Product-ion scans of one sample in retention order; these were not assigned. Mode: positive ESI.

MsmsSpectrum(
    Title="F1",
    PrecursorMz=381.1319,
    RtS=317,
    mz=np.array([151.141,153.130,173.956,174.071,181.087,187.107,198.197,211.175,247.137,247.170,305.191,307.230,311.079,327.232,344.200,344.233,355.175,361.266,379.152,379.195,379.248,381.126]),
    height=np.array([4.35,5.69,3.61,4.42,4.42,3.34,3.48,5.75,3.34,4.48,4.28,3.41,3.81,5.62,3.61,4.01,3.61,5.75,3.61,12.98,8.63,100.00])
)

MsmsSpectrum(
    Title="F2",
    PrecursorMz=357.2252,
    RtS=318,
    mz=np.array([115.097,121.016,125.932,127.112,139.072,160.122,163.075,167.070,175.095,179.069,180.064,189.107,211.128,213.088,231.073,242.086,244.080,305.101,339.223,355.208,355.274,357.224]),
    height=np.array([11.72,10.07,9.70,10.25,11.35,12.27,86.62,9.52,21.06,11.72,9.52,9.89,10.99,13.00,9.70,12.45,9.52,10.99,11.72,18.86,18.86,100.00])
)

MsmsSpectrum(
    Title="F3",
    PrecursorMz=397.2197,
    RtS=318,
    mz=np.array([96.081,167.049,170.101,175.148,190.125,213.170,221.157,227.125,233.075,240.009,269.144,273.149,282.142,293.179,301.133,360.210,378.225,395.173,395.203,395.244,395.339,397.220]),
    height=np.array([5.50,4.79,6.37,4.32,5.43,4.87,5.19,7.15,6.52,5.58,9.83,8.10,4.48,6.45,4.40,4.64,5.58,9.44,11.40,5.66,6.45,100.00])
)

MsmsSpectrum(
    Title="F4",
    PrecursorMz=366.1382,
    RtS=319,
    mz=np.array([83.045,122.067,163.073,179.134,191.096,198.998,215.146,239.031,249.148,250.069,250.121,261.174,263.169,264.996,271.116,275.200,281.101,285.113,303.225,339.211,347.217,366.140]),
    height=np.array([4.63,4.63,7.55,6.00,5.36,6.27,11.09,6.00,11.73,4.27,4.00,5.91,4.09,5.18,6.09,4.36,4.18,6.09,4.18,4.82,7.64,100.00])
)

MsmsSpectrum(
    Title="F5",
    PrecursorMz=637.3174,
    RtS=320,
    mz=np.array([167.060,233.084,239.133,251.083,309.191,321.204,323.179,335.148,335.215,337.105,365.139,449.215,477.248,477.318,481.253,491.194,634.368,635.256,635.312,635.356,635.422,637.323]),
    height=np.array([8.96,10.55,16.32,8.34,8.47,12.76,9.45,9.57,8.96,29.57,12.88,14.36,10.80,9.08,9.45,8.83,9.20,8.96,14.48,45.65,38.89,100.00])
)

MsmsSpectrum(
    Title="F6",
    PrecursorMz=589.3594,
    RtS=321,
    mz=np.array([171.095,189.109,227.124,265.195,277.172,279.141,297.177,335.213,337.108,381.122,387.245,401.261,429.259,430.202,553.276,553.323,553.381,569.331,571.327,587.299,587.347,589.364]),
    height=np.array([29.61,34.45,41.70,26.88,35.35,28.10,26.88,41.99,100.00,45.31,37.16,29.00,45.92,26.59,27.20,38.06,26.59,27.78,82.18,32.32,37.45,58.01])
)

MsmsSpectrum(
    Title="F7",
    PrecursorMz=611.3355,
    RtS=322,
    mz=np.array([147.083,171.100,199.098,227.120,267.160,279.233,281.265,282.176,337.100,339.231,365.114,365.231,366.150,367.240,415.256,423.238,429.323,591.320,595.320,609.288,609.315,609.354]),
    height=np.array([35.43,40.79,35.43,55.36,85.47,79.64,39.82,37.88,83.99,45.14,48.06,37.37,47.59,46.62,36.91,41.26,46.12,39.32,69.46,75.75,100.00,53.42])
)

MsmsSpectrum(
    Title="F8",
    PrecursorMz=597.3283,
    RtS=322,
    mz=np.array([169.043,202.091,227.120,244.145,245.139,255.085,261.149,275.139,313.086,328.092,407.186,407.236,426.241,531.275,579.324,583.323,594.250,594.340,595.185,595.232,595.309,597.325]),
    height=np.array([5.06,4.11,4.68,4.43,6.32,3.98,5.06,4.11,4.61,4.11,6.26,4.87,4.30,5.12,4.93,4.49,4.11,5.75,6.95,6.70,79.98,100.00])
)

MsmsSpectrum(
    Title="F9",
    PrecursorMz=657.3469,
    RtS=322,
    mz=np.array([125.042,125.093,161.100,171.103,179.103,189.112,227.090,227.123,228.139,297.149,344.161,347.186,379.198,397.224,398.216,415.152,415.231,416.215,469.247,470.262,639.336,655.345]),
    height=np.array([15.04,14.36,14.36,18.24,13.17,26.03,22.97,92.24,12.84,13.85,14.70,41.38,15.04,37.50,13.68,15.71,100.00,18.08,73.63,21.12,24.66,42.90])
)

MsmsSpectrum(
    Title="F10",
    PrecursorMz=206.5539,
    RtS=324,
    mz=np.array([105.033,137.087,160.988,179.000,197.001,197.020,198.019,200.974]),
    height=np.array([100.00,12.71,16.28,15.97,12.71,15.64,15.31,5.21])
)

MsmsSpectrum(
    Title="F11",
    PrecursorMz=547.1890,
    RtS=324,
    mz=np.array([149.050,189.101,189.116,201.149,227.121,231.122,233.040,233.062,233.083,256.234,337.102,338.115,339.090,385.267,453.128,458.308,492.342,527.335,529.310,545.307,545.384,547.187]),
    height=np.array([13.24,8.50,10.30,15.06,12.68,8.50,10.08,11.10,14.72,8.04,100.00,32.74,7.36,9.06,7.93,7.48,9.06,8.72,12.79,23.44,17.66,8.04])
)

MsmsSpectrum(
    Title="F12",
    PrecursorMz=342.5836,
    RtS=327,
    mz=np.array([105.034,106.040,149.060,150.068,163.074,164.079,181.120,194.971,210.995,212.965,212.986,220.987,227.124,238.990,265.015,267.016,283.027,284.028,285.035,286.013,323.211,327.251]),
    height=np.array([93.65,15.69,100.00,9.63,82.03,9.36,6.70,7.43,7.98,8.90,13.94,10.55,6.97,8.17,19.81,7.06,54.30,9.54,10.55,6.70,13.21,14.40])
)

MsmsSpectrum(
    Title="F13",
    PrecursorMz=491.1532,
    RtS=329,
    mz=np.array([105.035,125.091,149.058,177.126,179.006,189.162,197.011,215.026,245.138,246.751,285.061,331.131,334.099,335.163,346.221,353.079,371.087,389.090,475.101,476.118,489.243,489.284]),
    height=np.array([63.18,21.48,42.82,12.79,15.32,19.43,19.43,12.16,16.59,12.63,36.96,11.53,100.00,14.38,11.85,17.38,24.33,15.16,78.37,22.28,38.06,24.01])
)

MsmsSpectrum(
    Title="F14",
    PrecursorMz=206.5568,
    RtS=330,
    mz=np.array([95.053,99.025,105.035,106.868,160.971,160.987,178.998,189.097,201.988,204.053,204.163,204.798]),
    height=np.array([12.12,13.53,100.00,17.47,16.33,18.31,11.83,20.57,8.45,13.24,10.71,11.27])
)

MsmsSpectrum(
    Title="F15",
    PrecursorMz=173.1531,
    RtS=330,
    mz=np.array([89.066,103.081,104.061,104.080,117.082,117.097,143.996,153.121,170.078,173.151]),
    height=np.array([19.27,32.06,7.71,10.12,17.59,13.49,9.88,9.40,16.38,100.00])
)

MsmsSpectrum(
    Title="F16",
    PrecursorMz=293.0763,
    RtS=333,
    mz=np.array([99.080,121.108,148.979,149.045,149.064,165.098,166.092,168.090,169.081,173.102,179.148,185.136,213.132,231.153,249.220,251.011,265.171,275.198,277.221,291.170,291.189,293.079]),
    height=np.array([4.46,5.42,4.09,5.42,6.46,3.86,4.16,4.31,4.09,4.24,4.24,6.39,3.86,4.24,4.46,4.98,4.01,4.75,9.06,8.47,9.21,100.00])
)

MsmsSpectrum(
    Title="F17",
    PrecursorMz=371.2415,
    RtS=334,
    mz=np.array([99.043,143.092,149.033,173.124,175.108,177.114,189.049,189.101,203.189,209.055,227.112,227.132,257.115,268.092,279.242,297.239,335.198,341.070,351.221,355.216,369.357,371.239]),
    height=np.array([7.71,6.22,6.47,10.32,9.70,6.22,9.33,14.05,5.97,7.09,7.21,6.71,6.59,6.59,6.96,9.33,8.33,6.59,7.46,7.46,7.71,100.00])
)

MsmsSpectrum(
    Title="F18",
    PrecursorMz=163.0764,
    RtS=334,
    mz=np.array([101.098,105.033,139.983,163.080]),
    height=np.array([15.47,64.55,16.00,100.00])
)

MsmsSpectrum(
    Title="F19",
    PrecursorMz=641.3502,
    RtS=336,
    mz=np.array([145.103,171.070,227.129,233.082,253.141,301.088,309.148,339.251,353.061,353.103,397.173,397.221,398.217,399.230,415.234,416.215,453.217,453.255,623.341,639.333,639.375,641.354]),
    height=np.array([20.95,25.42,100.00,22.83,25.88,20.95,25.17,24.48,25.42,31.52,27.76,56.49,22.83,22.58,64.01,32.93,45.65,91.06,68.21,50.10,37.65,21.18])
)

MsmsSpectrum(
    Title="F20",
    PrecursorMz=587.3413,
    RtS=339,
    mz=np.array([143.106,162.103,165.094,183.102,227.130,261.107,275.089,279.070,293.213,304.189,319.181,333.203,337.106,339.168,397.214,399.237,401.224,415.227,426.268,475.281,569.324,587.346]),
    height=np.array([29.96,31.40,33.33,36.23,50.24,39.14,31.40,31.40,56.54,43.97,35.25,36.72,47.83,31.88,48.80,50.73,42.50,45.90,32.86,32.37,40.58,100.00])
)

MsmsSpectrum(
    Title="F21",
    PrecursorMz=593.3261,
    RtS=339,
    mz=np.array([126.092,193.120,228.131,231.129,277.146,286.238,289.164,309.215,323.178,334.198,337.100,337.230,337.241,338.105,365.131,375.226,423.161,574.335,591.281,591.326,591.379,591.416]),
    height=np.array([17.21,13.79,13.06,11.43,14.83,10.68,9.79,9.05,12.46,9.94,100.00,19.43,17.50,15.72,54.30,9.64,10.09,10.09,22.85,23.00,18.85,14.69])
)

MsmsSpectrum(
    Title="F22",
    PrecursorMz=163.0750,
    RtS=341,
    mz=np.array([105.017,105.033,133.065,163.072]),
    height=np.array([8.03,40.72,9.75,100.00])
)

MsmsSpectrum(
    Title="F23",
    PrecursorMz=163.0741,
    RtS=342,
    mz=np.array([105.030,106.035,120.054]),
    height=np.array([100.00,66.85,17.97])
)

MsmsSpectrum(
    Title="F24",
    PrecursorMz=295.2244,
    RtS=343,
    mz=np.array([123.079,125.087,141.121,153.120,169.021,182.174,187.078,189.015,191.147,193.159,195.132,237.216,243.197,255.236,263.226,277.200,278.194,279.232,293.136,293.177,293.206,295.220]),
    height=np.array([9.20,13.60,9.96,13.60,9.96,20.31,11.11,9.77,10.53,10.35,17.81,9.39,9.58,9.77,12.65,28.15,14.75,15.52,10.73,17.63,26.25,100.00])
)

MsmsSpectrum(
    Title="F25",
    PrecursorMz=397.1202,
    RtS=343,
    mz=np.array([121.106,127.082,155.147,175.153,183.121,205.205,209.094,219.182,231.065,243.106,245.074,246.090,251.157,307.160,334.262,338.206,360.229,377.269,379.232,380.128,395.192,395.245]),
    height=np.array([25.39,22.35,24.62,24.62,30.69,20.84,25.76,21.22,48.49,25.00,100.00,28.03,24.62,23.11,22.35,28.42,26.15,29.54,37.50,20.84,36.35,48.49])
)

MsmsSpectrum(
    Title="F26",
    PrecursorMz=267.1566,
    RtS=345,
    mz=np.array([107.048,110.998,134.095,139.017,141.127,151.110,155.078,161.136,167.143,175.147,178.135,203.065,221.051,223.182,239.086,240.001,243.061,249.219,251.188,262.092,264.986,267.156]),
    height=np.array([6.39,3.92,5.54,4.26,3.75,4.77,4.60,3.15,5.45,4.43,4.17,5.62,2.47,2.90,2.30,6.65,1.70,6.56,7.50,4.00,3.41,100.00])
)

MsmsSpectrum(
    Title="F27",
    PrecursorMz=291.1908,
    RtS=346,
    mz=np.array([93.070,109.107,125.102,145.100,163.107,175.120,179.143,183.102,193.125,193.155,207.135,215.016,223.178,232.131,237.166,247.181,248.093,257.177,261.089,261.178,285.050,291.190]),
    height=np.array([10.72,15.47,13.72,12.22,11.72,12.96,31.91,14.97,9.72,11.47,12.47,12.96,9.48,9.97,12.47,12.47,10.72,8.98,12.22,14.47,10.47,100.00])
)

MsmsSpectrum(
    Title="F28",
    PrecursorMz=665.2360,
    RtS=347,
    mz=np.array([127.115,199.150,259.224,293.207,327.167,329.048,337.105,337.195,338.099,349.162,351.116,352.092,352.124,352.167,365.143,365.177,421.217,425.249,662.352,662.391,663.412,663.450]),
    height=np.array([9.38,6.08,6.43,9.91,8.34,10.86,100.00,5.47,21.12,8.43,80.03,8.60,19.12,6.60,10.51,6.26,9.03,10.25,16.77,6.77,22.50,14.86])
)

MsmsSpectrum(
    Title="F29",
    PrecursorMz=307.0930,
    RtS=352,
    mz=np.array([139.074,143.113,157.088,163.075,165.074,165.097,177.091,192.141,217.153,227.189,235.060,235.999,245.219,248.090,263.201,268.061,277.173,277.204,288.131,291.100,291.182,305.173]),
    height=np.array([53.86,42.87,48.36,46.16,38.48,42.87,69.28,51.69,48.36,53.86,65.94,42.87,65.94,60.48,50.58,53.86,57.15,61.55,40.68,62.66,100.00,51.69])
)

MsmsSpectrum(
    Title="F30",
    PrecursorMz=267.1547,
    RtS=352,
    mz=np.array([95.071,123.080,127.063,133.085,154.913,155.041,179.106,192.999,207.202,208.984,221.181,223.186,231.215,233.183,236.093,245.020,249.222,250.121,252.201,263.057,267.155]),
    height=np.array([5.96,6.22,7.23,2.67,6.73,8.37,6.09,9.90,7.62,5.96,2.79,3.30,11.68,4.82,5.08,7.36,6.73,3.43,7.74,5.84,100.00])
)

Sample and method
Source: Homo sapiens
MS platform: maXis
Preparation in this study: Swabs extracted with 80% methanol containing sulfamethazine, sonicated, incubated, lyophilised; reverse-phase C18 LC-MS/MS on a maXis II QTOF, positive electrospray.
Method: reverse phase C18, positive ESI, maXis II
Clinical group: deceased
Material: skin swab
Treatment: decomposition of donor body outdoors
Extract: 80% methanol
Title: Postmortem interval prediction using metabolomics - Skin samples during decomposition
